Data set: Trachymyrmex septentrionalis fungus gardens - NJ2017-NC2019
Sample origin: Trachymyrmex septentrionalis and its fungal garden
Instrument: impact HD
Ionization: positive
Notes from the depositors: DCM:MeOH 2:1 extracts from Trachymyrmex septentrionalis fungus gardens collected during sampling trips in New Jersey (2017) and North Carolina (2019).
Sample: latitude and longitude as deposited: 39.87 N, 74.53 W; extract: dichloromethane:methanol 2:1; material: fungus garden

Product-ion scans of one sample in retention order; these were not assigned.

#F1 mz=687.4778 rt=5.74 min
strong (>30%): 687.4807
medium (5-30%): 184.0525 685.4226
weak (<5%): 107.0544 109.0699 121.0697 145.0717 149.1050 159.0924 173.1103 183.0968 331.1755 685.3403

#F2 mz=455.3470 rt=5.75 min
strong (>30%): 135.0903 147.0901 161.1063 189.1421 201.1423 203.1583
medium (5-30%): 107.0539 119.0551 123.0875 133.0731 145.0743 149.1051 187.1262 191.1589

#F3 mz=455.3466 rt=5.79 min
strong (>30%): 119.0552 133.0724 135.0902 147.0896 189.1411 201.1432 203.1583
medium (5-30%): 105.0379 121.0727 145.0743 149.1066 161.1091 204.1614 437.3347

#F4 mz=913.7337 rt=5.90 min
strong (>30%): 191.1582 203.1581 249.1685 411.3558 412.3606 439.3514 440.3532
medium (5-30%): 163.1229 189.1419 192.1621 205.1748 217.1771 247.1528 393.3452

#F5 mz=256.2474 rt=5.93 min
strong (>30%): 256.2474
medium (5-30%): 88.0405 102.0579

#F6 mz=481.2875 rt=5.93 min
strong (>30%): 355.2158 481.2873
medium (5-30%): 356.2187 479.3071
weak (<5%): 109.0677 163.0870 168.0406 357.2224 478.3000 479.2418

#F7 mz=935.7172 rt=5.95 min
strong (>30%): 479.3455
medium (5-30%): 480.3481 481.2877 481.3513 497.3593
weak (<5%): 453.3671 482.2887 933.5726

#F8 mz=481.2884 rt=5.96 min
strong (>30%): 355.2147 481.2885
medium (5-30%): 356.2169 479.3170 479.3362
weak (<5%): 133.0729 140.0406 168.0434 357.2241 373.2293 383.3246

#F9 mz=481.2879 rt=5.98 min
strong (>30%): 355.2156 481.2888
medium (5-30%): 140.0440 168.0416 356.2185 478.3347 479.2686 479.3091 479.3375
weak (<5%): 133.0625 145.0388 153.0661 177.1039

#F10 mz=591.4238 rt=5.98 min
strong (>30%): 411.3547 412.3585 589.4282
medium (5-30%): 413.3609 429.3655
weak (<5%): 184.0500

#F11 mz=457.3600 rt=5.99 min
strong (>30%): 137.1023 149.1065 191.0877 421.3365 455.3481
medium (5-30%): 95.0508 133.0730 145.0714 161.1055 165.0665 201.1444 247.1916 315.2177 437.3380

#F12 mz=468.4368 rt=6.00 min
strong (>30%): 311.2822 368.3429 468.4363
medium (5-30%): 102.0581 312.2859 328.3100 329.3143 369.3465
weak (<5%): 81.0321 145.0732 465.3407 466.3390
